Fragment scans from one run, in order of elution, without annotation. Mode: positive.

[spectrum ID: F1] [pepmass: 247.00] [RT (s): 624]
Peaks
79.0551,19.1
83.0593,6.5
97.0640,28.3
107.0853,14.9
145.0999,34.6
229.1407,65.2
229.1624,100.0
229.1787,81.5
229.2289,43.5

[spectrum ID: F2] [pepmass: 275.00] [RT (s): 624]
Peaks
69.0704,27.0
123.0784,24.1
151.0739,100.0
170.0934,42.4
184.8615,14.7
257.1639,52.2

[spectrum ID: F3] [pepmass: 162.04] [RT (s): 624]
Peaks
57.9330,5.7
70.0641,18.8
72.9329,4.3
73.0285,100.0
89.9375,9.5
98.9627,2.5
116.0678,61.6
116.0738,8.1
144.0734,6.0

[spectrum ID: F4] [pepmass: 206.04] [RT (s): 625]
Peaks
146.8911,100.0
160.0955,78.3

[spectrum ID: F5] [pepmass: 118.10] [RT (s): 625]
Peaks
55.9347,38.5
56.9420,7.6
58.0652,100.0
59.0724,13.2
59.9302,2.2
71.9284,24.1
72.9366,92.1
76.9391,6.9
89.9380,17.8

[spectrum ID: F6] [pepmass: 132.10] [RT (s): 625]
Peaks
55.9365,6.9
61.9298,10.9
62.9284,63.5
71.9293,31.5
72.9330,100.0
73.9365,67.0
89.9393,47.3
90.9041,83.5
90.9386,66.4
113.9599,24.8

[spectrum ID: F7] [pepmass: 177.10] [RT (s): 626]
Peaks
55.9353,6.4
71.9286,11.4
72.9383,2.9
91.0549,19.3
94.8996,47.5
96.9609,14.9
117.9406,18.3
119.0816,11.0
121.0278,27.8
149.0216,100.0

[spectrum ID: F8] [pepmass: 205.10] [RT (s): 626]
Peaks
91.0504,35.7
93.0725,96.3
118.0640,40.7
121.0237,41.2
130.9230,100.0
131.0905,14.3
135.0768,14.5
149.0175,15.2
158.9274,62.9

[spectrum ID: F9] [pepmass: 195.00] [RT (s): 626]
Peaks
55.0522,23.8
79.0528,14.3
91.0525,61.2
108.0488,100.0
121.0637,88.2
136.0456,37.4
137.0972,56.3
149.1361,78.3
152.0622,59.3
163.0646,40.9
163.0758,81.9

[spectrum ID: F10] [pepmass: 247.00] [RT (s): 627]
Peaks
69.0671,2.7
97.0650,9.7
97.1018,6.4
107.0793,10.2
125.0547,16.5
143.0805,15.6
159.1116,4.1
177.1586,8.7
187.1412,4.5
229.1012,19.8
229.1246,4.9
229.1465,100.0
229.1854,29.7

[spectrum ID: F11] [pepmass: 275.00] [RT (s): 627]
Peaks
169.0396,100.0

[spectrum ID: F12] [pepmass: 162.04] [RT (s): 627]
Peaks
70.0624,13.1
73.0271,100.0
89.9399,5.6
116.0661,25.5
134.0681,2.3
144.0683,11.8

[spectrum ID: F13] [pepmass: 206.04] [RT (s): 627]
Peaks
72.9334,30.0
73.0287,30.0
89.9430,100.0

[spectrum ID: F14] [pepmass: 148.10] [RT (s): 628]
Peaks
148.1036,100.0

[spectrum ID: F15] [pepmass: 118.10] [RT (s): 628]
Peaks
55.9335,30.2
57.9426,2.3
58.0639,100.0
59.0711,15.1
71.9294,25.2
72.9368,93.9
89.9391,20.8
100.9398,3.0

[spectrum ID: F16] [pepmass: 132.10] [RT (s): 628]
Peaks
55.9328,15.4
56.9349,7.8
62.9284,28.6
71.9269,21.8
72.9349,93.6
73.9364,41.3
89.9401,54.7
90.9030,100.0
90.9404,29.6
113.9697,11.0

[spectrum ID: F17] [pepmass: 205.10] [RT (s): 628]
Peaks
91.0490,11.2
91.0592,22.3
119.0792,25.5
121.0272,38.6
135.0365,27.2
144.0767,56.2
146.9030,28.4
149.0286,100.0

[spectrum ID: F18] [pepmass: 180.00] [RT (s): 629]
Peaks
120.9527,100.0

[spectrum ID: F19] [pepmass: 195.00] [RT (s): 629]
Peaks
69.0682,37.4
79.0559,100.0
81.0742,27.0
95.0458,87.7
107.0818,15.5
119.0807,32.7
121.0629,16.5
121.1048,49.5
129.0717,51.1
149.0689,73.2
163.0790,38.3
167.0780,77.5

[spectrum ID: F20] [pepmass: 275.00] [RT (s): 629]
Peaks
131.0857,18.2
173.0567,83.6
247.1555,100.0

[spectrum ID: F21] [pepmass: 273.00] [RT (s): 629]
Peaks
55.0575,57.4
56.0553,5.5
67.0530,12.1
81.0787,6.6
93.0643,21.3
105.0705,15.1
123.0778,40.9
123.0896,16.3
125.0976,32.9
151.0742,95.1
171.1032,19.3
173.1087,19.4
187.0939,40.3
212.1980,21.5
255.1008,23.5
255.1536,100.0

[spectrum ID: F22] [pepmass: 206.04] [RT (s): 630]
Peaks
73.0276,100.0

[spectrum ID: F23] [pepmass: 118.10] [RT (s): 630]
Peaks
55.9334,27.5
58.0648,100.0
59.0729,42.1
59.9279,11.4
71.9285,43.3
72.9378,96.1
76.9356,2.4
89.9383,33.6
99.9503,2.8

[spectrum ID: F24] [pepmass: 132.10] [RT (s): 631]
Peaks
55.9367,24.5
62.9294,33.8
62.9362,11.1
71.9288,43.7
72.9344,100.0
73.9380,54.3
89.9375,38.2
89.9442,13.3
90.9050,17.9
90.9410,24.6
103.9566,9.6
113.9524,5.0
113.9600,10.0

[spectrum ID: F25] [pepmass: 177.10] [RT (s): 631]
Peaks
55.9314,17.9
65.0423,60.3
71.9296,30.4
72.9336,15.3
72.9406,23.0
77.0365,15.7
91.0572,34.2
93.0338,23.1
94.9017,26.2
96.9566,17.7
117.9345,39.0
121.0256,19.7
149.0242,100.0
149.0365,21.9
162.0837,15.2

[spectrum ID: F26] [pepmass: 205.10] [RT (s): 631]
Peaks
129.0693,39.7
130.0623,39.8
131.0865,79.9
143.0729,62.6
205.0984,100.0

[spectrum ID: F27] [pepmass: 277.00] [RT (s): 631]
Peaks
60.0807,8.6
75.0221,6.1
110.9990,93.1
139.0056,12.1
173.9714,3.2
174.9616,100.0
191.9885,44.4

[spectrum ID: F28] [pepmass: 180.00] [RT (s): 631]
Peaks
120.9499,100.0

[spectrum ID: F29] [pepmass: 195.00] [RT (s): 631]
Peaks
65.0406,9.2
77.0390,29.9
93.0671,32.9
121.0272,100.0
135.0784,39.6
152.0639,84.1
159.1133,43.0
163.0799,14.5

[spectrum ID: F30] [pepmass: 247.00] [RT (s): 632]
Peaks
69.0338,27.2
81.0718,16.9
119.0800,5.1
125.0951,55.8
145.0705,5.6
169.1001,30.5
171.1050,12.3
201.1263,6.6
229.1424,100.0

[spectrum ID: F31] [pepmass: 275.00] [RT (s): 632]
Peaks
239.1581,72.3
257.1539,100.0

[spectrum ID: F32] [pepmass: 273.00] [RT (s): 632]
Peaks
55.0561,100.0
67.0527,20.2
81.0680,29.6
105.0692,16.8
125.0905,27.6
126.0993,41.5
130.9250,18.8
144.0403,29.6
151.1091,82.8
173.1071,64.9
197.1188,34.6
255.1593,93.8

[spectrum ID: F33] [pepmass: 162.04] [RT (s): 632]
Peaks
70.0627,16.3
73.0282,100.0
116.0687,32.8
144.0675,2.7

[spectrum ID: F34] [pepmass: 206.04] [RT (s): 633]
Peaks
55.9398,58.3
73.0284,100.0
91.0559,55.8
160.0937,74.0
178.0643,26.0

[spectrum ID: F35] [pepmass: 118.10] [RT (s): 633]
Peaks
55.9334,10.4
58.0646,100.0
59.0732,33.3
59.9313,7.1
61.9258,8.1
71.9300,21.2
72.9376,72.7
76.9331,4.0
89.9414,19.5

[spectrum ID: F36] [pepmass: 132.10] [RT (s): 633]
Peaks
55.9366,11.5
62.9310,54.6
62.9362,18.2
62.9832,18.2
71.9280,6.5
72.9355,100.0
73.9369,26.3
90.9061,72.9
90.9381,14.6

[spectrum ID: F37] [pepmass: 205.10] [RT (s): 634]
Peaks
55.9356,40.8
111.9744,86.7
123.0779,30.3
130.9234,62.5
149.0279,100.0

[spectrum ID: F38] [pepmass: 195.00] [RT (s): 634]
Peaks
76.0252,17.1
77.0367,25.8
93.0669,28.3
95.0473,31.8
112.9924,6.9
114.0007,20.9
131.0849,29.9
135.0809,68.3
136.0498,22.8
163.0773,100.0

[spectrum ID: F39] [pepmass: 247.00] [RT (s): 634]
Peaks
124.0869,3.6
125.0961,27.3
161.0951,8.3
206.0214,9.3
229.1468,100.0
229.2432,14.8

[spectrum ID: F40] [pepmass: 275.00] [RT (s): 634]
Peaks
107.0834,31.6
119.0855,100.0
233.9335,93.5

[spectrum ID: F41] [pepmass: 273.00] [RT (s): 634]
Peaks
55.0549,12.7
81.0683,36.2
91.0532,5.4
93.0678,11.0
107.0885,23.6
109.0615,6.0
109.1030,32.8
133.1007,100.0
151.1090,21.0
151.1200,31.5
164.8748,22.0
173.1013,30.0
197.1100,16.0
231.9338,26.0
255.1593,45.5

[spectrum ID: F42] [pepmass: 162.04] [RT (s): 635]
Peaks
55.9359,3.1
57.9353,2.4
70.0644,8.9
71.9271,5.3
73.0290,100.0
89.9436,7.9
104.0108,6.4
116.0722,30.7
116.0869,6.8
134.0692,9.7
144.0491,2.5

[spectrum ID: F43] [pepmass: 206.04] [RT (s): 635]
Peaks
89.9363,41.3
110.9992,91.7
131.9253,100.0
160.0980,55.1

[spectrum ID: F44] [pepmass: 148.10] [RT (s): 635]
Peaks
130.0336,100.0

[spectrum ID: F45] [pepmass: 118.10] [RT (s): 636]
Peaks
55.9344,20.5
56.9427,8.7
58.0651,100.0
59.0719,14.0
59.0784,2.4
59.9313,3.7
61.9307,3.3
71.9287,39.1
72.9369,79.0
89.9405,16.2

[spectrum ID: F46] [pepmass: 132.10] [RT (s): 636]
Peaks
62.9287,58.5
62.9800,14.4
62.9830,7.2
71.9268,15.4
72.9352,48.9
73.9392,17.6
77.0399,8.0
90.9049,100.0
90.9400,26.0
113.9603,9.7

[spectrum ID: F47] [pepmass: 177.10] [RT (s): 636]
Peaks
55.9365,13.0
56.9651,7.2
72.9393,45.2
75.0228,12.3
86.9838,8.9
91.0535,9.1
94.9014,34.7
96.9610,3.1
112.9972,72.6
135.9241,18.4
135.9308,16.6
140.9998,18.8
149.0228,100.0

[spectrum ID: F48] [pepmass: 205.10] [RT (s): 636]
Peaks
55.0547,37.1
96.9617,24.6
115.0523,26.8
118.0666,67.8
130.9285,100.0
146.0517,45.3

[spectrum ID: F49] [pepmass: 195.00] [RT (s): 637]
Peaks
75.0208,11.8
83.0495,37.4
91.0555,52.2
95.0464,100.0
108.0587,14.2
149.0592,50.1
149.0773,66.8
163.0748,52.4

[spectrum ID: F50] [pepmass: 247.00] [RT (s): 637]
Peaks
55.0527,9.5
97.1047,13.5
125.0948,4.1
143.0707,4.4
171.0956,19.2
229.1425,100.0

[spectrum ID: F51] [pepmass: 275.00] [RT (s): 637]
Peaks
123.0461,100.0

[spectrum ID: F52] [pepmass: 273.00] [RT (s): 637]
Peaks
77.0393,7.3
91.0508,8.0
131.0836,19.1
151.0710,20.5
151.0797,10.3
255.1571,100.0

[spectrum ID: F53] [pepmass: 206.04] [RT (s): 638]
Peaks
162.0090,100.0

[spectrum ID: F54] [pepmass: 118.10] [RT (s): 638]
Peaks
55.9334,25.6
58.0657,100.0
59.0735,21.4
59.9305,6.5
71.9289,24.1
72.0814,2.8
72.9366,80.8
76.9312,4.8
89.9398,11.1

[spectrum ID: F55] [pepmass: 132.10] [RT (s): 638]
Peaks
55.9349,4.7
61.9254,3.3
62.9300,51.0
71.9298,46.1
72.9341,87.8
73.9391,55.6
89.9405,47.2
90.9032,100.0
90.9442,23.7
113.9515,13.3

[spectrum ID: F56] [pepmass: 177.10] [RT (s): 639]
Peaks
55.9358,15.8
65.0403,29.8
71.9284,8.9
72.9365,44.3
77.0418,9.3
91.0529,5.0
94.9003,31.3
96.9613,21.3
112.9983,11.2
114.9740,3.8
117.9324,17.2
131.0858,24.2
135.9192,16.4
135.9277,34.8
149.0227,100.0
158.9557,31.0

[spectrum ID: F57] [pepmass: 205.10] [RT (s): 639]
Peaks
77.0396,21.7
91.0514,17.7
115.0535,13.3
128.0609,14.0
130.9208,38.9
146.0547,22.4
149.0200,100.0

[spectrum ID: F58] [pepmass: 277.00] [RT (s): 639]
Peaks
60.0802,9.4
75.0221,12.0
110.9993,100.0
126.9921,2.4
139.0045,14.5
173.9788,3.8
174.9607,87.2
178.8124,3.8
191.9894,62.1
231.1779,2.2

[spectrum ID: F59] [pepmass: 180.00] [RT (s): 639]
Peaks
121.7215,100.0

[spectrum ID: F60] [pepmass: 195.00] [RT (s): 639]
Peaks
55.0518,8.3
65.0400,36.1
67.0537,55.0
77.0359,39.3
91.0565,64.1
93.0657,32.4
95.0532,43.6
119.0846,36.6
121.0745,49.2
135.1193,39.0
163.0744,100.0

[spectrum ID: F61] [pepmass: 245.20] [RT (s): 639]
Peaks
77.0359,87.5
128.0601,11.3
131.0480,74.2
135.0426,46.4
141.0665,59.2
143.0939,23.9
157.1005,100.0
167.0760,25.8
175.0352,92.4
181.0963,13.4
185.0843,40.7
209.1715,57.7
227.1773,45.1
227.1894,45.1

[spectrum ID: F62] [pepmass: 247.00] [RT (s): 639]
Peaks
83.0859,23.4
97.0998,19.7
124.0852,13.9
125.1000,16.8
145.1001,12.1
171.1040,47.5
173.0677,13.2
229.1459,100.0

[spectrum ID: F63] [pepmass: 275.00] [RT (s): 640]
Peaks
55.0534,23.6
79.0527,31.0
80.0595,13.9
122.1049,34.3
125.0920,8.7
146.0394,75.0
162.1357,19.7
171.1030,20.3
230.1292,100.0
257.1130,62.2
257.1730,24.9
257.1870,49.7
258.1575,93.4

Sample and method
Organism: Mus musculus
Instrument: ABI Sciex 5600 TripleTOF
Preparation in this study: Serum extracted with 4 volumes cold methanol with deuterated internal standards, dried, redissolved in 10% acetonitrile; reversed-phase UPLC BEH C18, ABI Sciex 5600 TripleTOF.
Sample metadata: genotype: Ahr heterozygous (Ahr+/-); material: serum; treatment: none (chow diet); chromatography: Reversed phase; ACQUITY UPLC BEH C18 (100 x 2.1mm,1.7um)
Study: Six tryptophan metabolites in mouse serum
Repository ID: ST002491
